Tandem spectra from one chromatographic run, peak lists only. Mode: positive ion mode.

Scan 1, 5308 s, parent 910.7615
| m/z | rel. int. |
|---|---|
| 184.038 | 49 |
| 464.430 | 11 |
| 625.617 | 12 |
| 626.662 | 13 |
| 627.681 | 28 |
| 628.446 | 12 |
| 642.565 | 13 |
| 727.599 | 14 |
| 805.906 | 11 |
| 825.862 | 31 |
| 850.761 | 23 |
| 851.691 | 100 |
| 852.794 | 44 |
| 866.782 | 13 |
| 891.776 | 14 |
| 892.637 | 54 |
| 893.632 | 27 |
| 901.651 | 20 |

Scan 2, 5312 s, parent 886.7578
| m/z | rel. int. |
|---|---|
| 183.942 | 100 |
| 184.979 | 23 |
| 504.451 | 8 |
| 574.530 | 6 |
| 602.599 | 8 |
| 630.170 | 8 |
| 701.754 | 10 |
| 799.514 | 7 |
| 809.137 | 6 |
| 826.640 | 21 |
| 827.583 | 6 |
| 828.583 | 8 |
| 842.447 | 7 |
| 844.259 | 14 |
| 856.610 | 8 |
| 865.658 | 6 |
| 868.684 | 39 |
| 869.514 | 16 |

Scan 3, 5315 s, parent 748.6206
| m/z | rel. int. |
|---|---|
| 183.997 | 100 |
| 185.150 | 10 |
| 351.381 | 5 |
| 364.288 | 6 |
| 551.621 | 8 |
| 565.742 | 5 |
| 661.545 | 5 |
| 687.855 | 7 |
| 704.002 | 6 |
| 704.793 | 6 |
| 705.566 | 11 |
| 716.574 | 5 |
| 719.785 | 5 |
| 726.654 | 6 |
| 729.642 | 12 |
| 730.366 | 26 |
| 731.411 | 28 |
| 739.125 | 6 |

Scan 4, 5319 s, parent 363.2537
| m/z | rel. int. |
|---|---|
| 99.115 | 24 |
| 149.079 | 10 |
| 195.129 | 13 |
| 247.081 | 65 |
| 265.210 | 11 |
| 277.232 | 6 |
| 281.249 | 6 |
| 287.167 | 5 |
| 301.311 | 9 |
| 303.029 | 94 |
| 303.997 | 14 |
| 305.042 | 29 |
| 307.075 | 26 |
| 317.283 | 14 |
| 321.174 | 19 |
| 335.287 | 8 |
| 345.205 | 100 |
| 346.226 | 30 |

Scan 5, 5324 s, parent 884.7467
| m/z | rel. int. |
|---|---|
| 183.960 | 100 |
| 824.645 | 6 |
| 825.705 | 10 |
| 866.145 | 4 |

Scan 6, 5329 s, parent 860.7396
| m/z | rel. int. |
|---|---|
| 184.022 | 100 |
| 184.997 | 33 |
| 186.049 | 20 |
| 618.654 | 7 |
| 675.654 | 12 |
| 736.619 | 5 |
| 773.540 | 10 |
| 775.481 | 4 |
| 800.452 | 8 |
| 801.402 | 12 |
| 802.450 | 9 |
| 803.367 | 7 |
| 825.428 | 6 |
| 842.634 | 35 |
| 843.622 | 24 |

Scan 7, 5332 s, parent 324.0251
| m/z | rel. int. |
|---|---|
| 262.294 | 5 |
| 263.126 | 5 |
| 264.006 | 100 |
| 264.987 | 49 |
| 266.142 | 4 |
| 268.119 | 6 |
| 278.089 | 7 |
| 305.288 | 18 |
| 306.228 | 18 |
| 307.336 | 7 |

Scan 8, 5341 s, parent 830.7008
| m/z | rel. int. |
|---|---|
| 183.936 | 100 |

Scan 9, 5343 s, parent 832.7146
| m/z | rel. int. |
|---|---|
| 183.977 | 100 |
| 185.098 | 6 |
| 773.580 | 7 |
| 814.457 | 7 |
| 832.713 | 26 |

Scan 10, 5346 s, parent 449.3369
| m/z | rel. int. |
|---|---|
| 141.071 | 4 |
| 279.152 | 4 |
| 288.700 | 6 |
| 290.131 | 11 |
| 291.120 | 9 |
| 308.261 | 7 |
| 309.202 | 4 |
| 388.434 | 5 |
| 389.140 | 31 |
| 390.232 | 5 |
| 391.049 | 15 |
| 393.263 | 6 |
| 405.314 | 5 |
| 407.202 | 5 |
| 413.489 | 7 |
| 431.297 | 55 |
| 432.236 | 11 |
| 449.343 | 100 |

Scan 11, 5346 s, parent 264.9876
| m/z | rel. int. |
|---|---|
| 221.993 | 8 |
| 222.977 | 100 |
| 223.978 | 57 |
| 224.979 | 19 |
| 247.972 | 4 |
| 264.987 | 79 |

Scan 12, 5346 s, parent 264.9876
| m/z | rel. int. |
|---|---|
| 137.181 | 6 |
| 149.079 | 8 |
| 151.122 | 5 |
| 177.109 | 9 |
| 195.100 | 6 |
| 205.170 | 12 |
| 207.243 | 16 |
| 209.239 | 7 |
| 219.185 | 7 |
| 221.132 | 9 |
| 222.196 | 13 |
| 237.255 | 6 |
| 246.223 | 21 |
| 247.207 | 100 |
| 248.056 | 8 |

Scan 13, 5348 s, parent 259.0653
| m/z | rel. int. |
|---|---|
| 72.075 | 11 |
| 135.176 | 19 |
| 157.036 | 18 |
| 168.063 | 10 |
| 175.122 | 14 |
| 189.200 | 13 |
| 198.165 | 9 |
| 199.136 | 39 |
| 200.020 | 18 |
| 201.162 | 15 |
| 213.195 | 12 |
| 215.142 | 16 |
| 217.076 | 47 |
| 230.154 | 24 |
| 231.063 | 58 |
| 240.227 | 23 |
| 241.137 | 100 |
| 242.140 | 22 |

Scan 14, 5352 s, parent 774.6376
| m/z | rel. int. |
|---|---|
| 183.919 | 100 |
| 532.495 | 5 |
| 714.254 | 10 |
| 716.254 | 6 |
| 731.473 | 34 |
| 742.567 | 6 |
| 756.737 | 12 |
| 757.705 | 5 |

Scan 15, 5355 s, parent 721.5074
| m/z | rel. int. |
|---|---|
| 133.086 | 15 |
| 184.073 | 100 |
| 185.077 | 21 |
| 186.078 | 8 |
| 247.205 | 7 |
| 291.231 | 11 |

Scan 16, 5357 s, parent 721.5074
| m/z | rel. int. |
|---|---|
| 183.985 | 32 |
| 447.212 | 7 |
| 465.482 | 8 |
| 490.374 | 7 |
| 529.465 | 7 |
| 534.417 | 12 |
| 556.457 | 12 |
| 609.007 | 8 |
| 633.901 | 7 |
| 662.542 | 19 |
| 679.808 | 21 |
| 686.437 | 16 |
| 687.320 | 10 |
| 692.488 | 10 |
| 694.443 | 7 |
| 703.598 | 16 |
| 704.697 | 29 |
| 705.595 | 100 |

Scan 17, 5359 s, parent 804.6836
| m/z | rel. int. |
|---|---|
| 183.986 | 100 |
| 185.060 | 5 |
| 591.653 | 7 |
| 663.384 | 7 |
| 745.387 | 7 |
| 746.977 | 5 |
| 786.637 | 19 |
| 787.526 | 9 |
| 788.370 | 5 |

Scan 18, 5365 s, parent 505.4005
| m/z | rel. int. |
|---|---|
| 343.105 | 6 |
| 379.203 | 5 |
| 403.320 | 5 |
| 411.296 | 4 |
| 417.372 | 6 |
| 420.117 | 7 |
| 423.189 | 6 |
| 443.360 | 6 |
| 445.244 | 44 |
| 446.280 | 5 |
| 447.429 | 13 |
| 461.484 | 5 |
| 462.399 | 4 |
| 469.331 | 12 |
| 473.226 | 4 |
| 487.379 | 100 |
| 488.397 | 21 |
| 496.532 | 11 |

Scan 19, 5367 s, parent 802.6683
| m/z | rel. int. |
|---|---|
| 183.948 | 100 |
| 759.750 | 4 |
| 784.360 | 6 |
| 785.040 | 5 |

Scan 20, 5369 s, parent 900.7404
| m/z | rel. int. |
|---|---|
| 184.056 | 94 |
| 520.575 | 13 |
| 601.624 | 43 |
| 603.718 | 39 |
| 621.645 | 15 |
| 629.508 | 10 |
| 754.738 | 9 |
| 815.623 | 13 |
| 837.583 | 11 |
| 840.699 | 17 |
| 841.632 | 100 |
| 842.983 | 10 |
| 865.761 | 10 |
| 872.249 | 11 |
| 882.621 | 65 |
| 883.626 | 29 |
| 884.641 | 9 |
| 892.503 | 14 |

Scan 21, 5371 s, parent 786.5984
| m/z | rel. int. |
|---|---|
| 183.986 | 100 |
| 726.589 | 6 |
| 727.685 | 5 |
| 768.589 | 20 |
| 769.421 | 10 |

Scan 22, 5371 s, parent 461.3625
| m/z | rel. int. |
|---|---|
| 95.086 | 11 |
| 136.931 | 6 |
| 139.979 | 6 |
| 149.023 | 73 |
| 156.871 | 6 |
| 205.978 | 6 |
| 222.976 | 100 |
| 223.978 | 47 |
| 224.976 | 13 |
| 363.332 | 6 |
| 423.094 | 6 |
| 433.780 | 6 |
| 457.171 | 6 |
| 459.182 | 17 |

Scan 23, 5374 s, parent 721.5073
| m/z | rel. int. |
|---|---|
| 183.962 | 85 |
| 297.167 | 9 |
| 464.467 | 13 |
| 465.312 | 30 |
| 539.413 | 10 |
| 588.671 | 10 |
| 642.828 | 9 |
| 660.730 | 12 |
| 661.629 | 17 |
| 663.194 | 11 |
| 664.097 | 9 |
| 674.352 | 9 |
| 675.788 | 11 |
| 680.196 | 10 |
| 684.951 | 18 |
| 702.086 | 12 |
| 703.302 | 100 |
| 704.538 | 23 |

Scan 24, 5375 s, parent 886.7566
| m/z | rel. int. |
|---|---|
| 184.027 | 100 |
| 184.959 | 13 |
| 186.111 | 6 |
| 535.522 | 7 |
| 604.419 | 6 |
| 629.541 | 10 |
| 630.606 | 14 |
| 798.883 | 6 |
| 799.698 | 9 |
| 826.655 | 28 |
| 827.485 | 7 |
| 828.356 | 18 |
| 842.459 | 10 |
| 843.826 | 6 |
| 868.099 | 12 |
| 868.819 | 55 |
| 869.532 | 24 |
| 870.264 | 7 |

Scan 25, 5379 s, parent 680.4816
| m/z | rel. int. |
|---|---|
| 395.246 | 24 |
| 492.202 | 44 |
| 535.433 | 38 |
| 567.510 | 23 |
| 568.397 | 41 |
| 590.593 | 22 |
| 595.057 | 60 |
| 620.573 | 60 |
| 623.526 | 45 |
| 624.518 | 64 |
| 638.247 | 29 |
| 645.186 | 20 |
| 648.743 | 49 |
| 658.467 | 36 |
| 662.480 | 100 |
| 663.281 | 32 |
| 664.292 | 20 |
| 671.298 | 33 |

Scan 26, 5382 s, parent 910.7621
| m/z | rel. int. |
|---|---|
| 183.885 | 54 |
| 504.387 | 9 |
| 626.757 | 8 |
| 627.560 | 33 |
| 628.547 | 17 |
| 823.425 | 9 |
| 824.855 | 20 |
| 825.647 | 42 |
| 850.596 | 28 |
| 851.611 | 100 |
| 852.621 | 59 |
| 865.954 | 9 |
| 878.847 | 20 |
| 880.139 | 11 |
| 891.778 | 16 |
| 892.827 | 38 |
| 893.837 | 16 |
| 901.424 | 16 |

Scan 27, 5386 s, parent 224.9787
| m/z | rel. int. |
|---|---|
| 110.032 | 13 |
| 137.115 | 28 |
| 164.000 | 27 |
| 165.090 | 77 |
| 168.984 | 73 |
| 182.030 | 23 |
| 183.064 | 57 |
| 194.828 | 24 |
| 206.034 | 44 |
| 208.115 | 100 |

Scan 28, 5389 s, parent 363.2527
| m/z | rel. int. |
|---|---|
| 149.022 | 16 |
| 179.148 | 6 |
| 181.007 | 6 |
| 195.175 | 11 |
| 247.187 | 83 |
| 265.245 | 12 |
| 283.151 | 7 |
| 303.081 | 95 |
| 305.171 | 29 |
| 307.168 | 20 |
| 317.211 | 14 |
| 319.289 | 14 |
| 320.278 | 8 |
| 321.133 | 11 |
| 321.753 | 8 |
| 327.312 | 10 |
| 345.254 | 100 |
| 346.269 | 32 |

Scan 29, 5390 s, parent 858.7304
| m/z | rel. int. |
|---|---|
| 183.991 | 100 |
| 185.125 | 4 |
| 841.126 | 4 |

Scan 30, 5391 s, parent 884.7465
| m/z | rel. int. |
|---|---|
| 183.967 | 100 |
| 824.653 | 5 |
| 866.203 | 4 |

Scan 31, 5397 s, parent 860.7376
| m/z | rel. int. |
|---|---|
| 183.975 | 100 |
| 184.947 | 29 |
| 186.003 | 10 |
| 578.502 | 5 |
| 618.604 | 5 |
| 675.702 | 8 |
| 702.191 | 5 |
| 773.657 | 8 |
| 800.012 | 4 |
| 800.652 | 10 |
| 801.750 | 14 |
| 842.599 | 20 |
| 843.440 | 15 |
| 860.728 | 59 |

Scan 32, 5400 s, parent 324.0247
| m/z | rel. int. |
|---|---|
| 142.026 | 5 |
| 263.904 | 100 |
| 265.018 | 60 |
| 267.076 | 4 |
| 268.118 | 9 |
| 277.181 | 5 |
| 279.153 | 5 |
| 305.349 | 33 |
| 306.224 | 16 |
| 307.232 | 12 |

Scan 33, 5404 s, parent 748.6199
| m/z | rel. int. |
|---|---|
| 184.043 | 100 |
| 185.143 | 11 |
| 364.354 | 6 |
| 385.374 | 9 |
| 492.494 | 4 |
| 575.087 | 5 |
| 688.394 | 15 |
| 690.033 | 4 |
| 704.307 | 4 |
| 705.589 | 14 |
| 712.078 | 4 |
| 716.093 | 6 |
| 730.426 | 17 |
| 731.427 | 14 |
| 739.184 | 12 |

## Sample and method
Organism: Homo sapiens
Acquired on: LTQ Orbitrap Velos
Preparation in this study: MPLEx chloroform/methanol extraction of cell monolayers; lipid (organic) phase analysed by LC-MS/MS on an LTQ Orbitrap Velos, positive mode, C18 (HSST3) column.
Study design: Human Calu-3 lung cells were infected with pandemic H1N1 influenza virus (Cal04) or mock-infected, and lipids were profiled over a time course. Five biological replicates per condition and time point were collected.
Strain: Calu-3
Method: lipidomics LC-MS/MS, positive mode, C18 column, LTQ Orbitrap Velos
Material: cultured lung cells, lipid extract
Extract: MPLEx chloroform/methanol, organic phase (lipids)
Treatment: mock infection
Time: 24 h
Title: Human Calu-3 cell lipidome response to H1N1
